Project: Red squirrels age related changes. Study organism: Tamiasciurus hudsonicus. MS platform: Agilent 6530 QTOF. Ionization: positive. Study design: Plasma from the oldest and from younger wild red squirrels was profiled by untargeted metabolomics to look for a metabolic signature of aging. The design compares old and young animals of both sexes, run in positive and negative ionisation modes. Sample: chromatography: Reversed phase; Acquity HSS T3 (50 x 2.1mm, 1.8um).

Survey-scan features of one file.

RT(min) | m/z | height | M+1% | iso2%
0.73 | 148.060 | 4.3e3 | - | -
0.73 | 680.988 | 3.5e3 | - | -
0.73 | 781.051 | 3.4e3 | 31 | 22
0.74 | 147.028 | 1.7e4 | - | -
0.74 | 157.013 | 1.3e4 | - | -
0.74 | 310.112 | 1.3e4 | 16 | -
0.74 | 643.032 | 1.2e4 | 23 | -
0.74 | 147.075 | 7.3e3 | - | -
0.74 | 61.040 | 7.1e3 | - | -
0.74 | 444.998 | 6.5e3 | 17 | 13
0.74 | 111.007 | 6.4e3 | - | -
0.74 | 253.061 | 3.7e3 | - | -
0.74 | 545.055 | 3.5e3 | 18 | -
0.74 | 210.061 | 3.4e3 | - | -
0.74 | 637.017 | 3.2e3 | - | -
0.74 | 139.002 | 2.0e4 | - | -
0.74 | 160.060 | 2.0e4 | - | -
0.74 | 175.023 | 1.9e4 | - | -
0.74 | 615.034 | 6.8e3 | - | -
0.74 | 193.033 | 3.8e3 | - | -
0.74 | 90.054 | 3.2e3 | - | -
0.75 | 645.124 | 2.0e4 | 26 | 16
0.75 | 247.092 | 9.5e3 | 13 | -
0.76 | 943.223 | 1.9e4 | 35 | 17
0.76 | 630.155 | 1.4e4 | 33 | -
0.76 | 959.194 | 7.7e3 | 40 | 25
0.76 | 523.071 | 6.1e3 | - | -
0.77 | 937.204 | 3.7e3 | 34 | 31
0.78 | 262.039 | 3.6e3 | 17 | -
0.79 | 623.135 | 1.0e4 | 24 | 7
0.79 | 915.227 | 4.0e3 | 40 | 18
0.79 | 189.087 | 2.0e4 | 10 | -
0.79 | 187.070 | 4.3e3 | - | -
0.79 | 952.171 | 3.8e3 | 60 | 23
0.80 | 930.190 | 4.3e3 | 38 | 13
0.80 | 166.027 | 4.2e3 | - | -
0.83 | 160.132 | 7.8e3 | - | -
0.84 | 175.005 | 4.2e3 | - | -
0.84 | 135.004 | 9.9e3 | - | -
0.84 | 219.020 | 5.2e3 | - | -
0.84 | 638.100 | 3.4e3 | 34 | -
0.85 | 346.010 | 5.8e3 | - | -
0.85 | 197.005 | 5.8e3 | - | -
0.85 | 110.012 | 4.7e3 | - | -
0.85 | 359.043 | 3.2e3 | - | -
0.89 | 55.055 | 9.8e3 | - | -
0.89 | 84.044 | 9.1e3 | - | -
0.89 | 140.067 | 6.4e3 | - | -
0.90 | 192.033 | 3.5e3 | - | -
0.92 | 186.112 | 1.1e4 | - | -
0.94 | 148.096 | 1.0e4 | - | -
0.94 | 203.137 | 5.7e3 | - | -
0.94 | 131.087 | 4.5e3 | - | -
0.94 | 267.058 | 3.5e3 | - | -
0.94 | 156.077 | 3.4e3 | - | -
0.95 | 414.738 | 1.2e4 | 52 | -
0.95 | 348.071 | 3.8e3 | - | -
0.96 | 204.062 | 8.5e3 | - | -
0.96 | 175.117 | 4.6e3 | - | -
0.96 | 84.080 | 4.0e3 | - | -
0.97 | 158.117 | 4.9e3 | - | -
0.97 | 286.150 | 4.6e3 | - | -
0.97 | 177.087 | 4.5e3 | - | -
0.97 | 144.606 | 4.2e3 | - | -
0.97 | 172.042 | 3.3e3 | - | -
0.98 | 187.073 | 4.1e3 | - | -
0.99 | 252.973 | 4.2e3 | - | -
0.99 | 205.031 | 3.9e3 | 25 | -
1.00 | 137.073 | 4.0e3 | - | -
1.00 | 56.050 | 3.4e3 | - | -
1.00 | 102.055 | 3.0e3 | - | -
1.00 | 236.998 | 1.2e4 | 11 | -
1.00 | 166.059 | 4.9e3 | - | -
1.00 | 148.050 | 3.8e3 | - | -
1.00 | 184.083 | 3.6e3 | - | -
1.01 | 405.027 | 1.1e4 | 15 | -
1.01 | 191.019 | 4.1e3 | - | -
1.02 | 591.037 | 7.5e3 | 22 | 9
1.03 | 221.096 | 1.1e4 | 13 | -
1.03 | 423.009 | 7.2e3 | - | -
1.04 | 280.139 | 6.7e3 | 17 | -
1.04 | 168.102 | 6.5e3 | - | -
1.04 | 282.120 | 5.3e3 | - | -
1.05 | 235.092 | 1.8e4 | 11 | -
1.05 | 210.061 | 1.7e4 | - | -
1.05 | 148.046 | 5.1e3 | - | -
1.05 | 116.104 | 4.2e3 | - | -
1.05 | 308.022 | 1.9e4 | 20 | -
1.05 | 111.008 | 1.4e4 | 8 | -
1.05 | 615.036 | 1.4e4 | 23 | 9
1.05 | 409.023 | 1.2e4 | 15 | 6
1.05 | 193.034 | 1.2e4 | - | -
1.05 | 438.981 | 7.3e3 | 20 | 19
1.05 | 437.974 | 5.3e3 | - | -
1.05 | 61.040 | 3.3e3 | - | -
1.06 | 212.009 | 1.3e4 | 22 | -
1.07 | 429.026 | 9.5e3 | 16 | -
1.07 | 175.109 | 7.0e3 | 16 | -
1.07 | 132.076 | 4.2e3 | - | -
1.09 | 136.508 | 5.2e3 | - | -
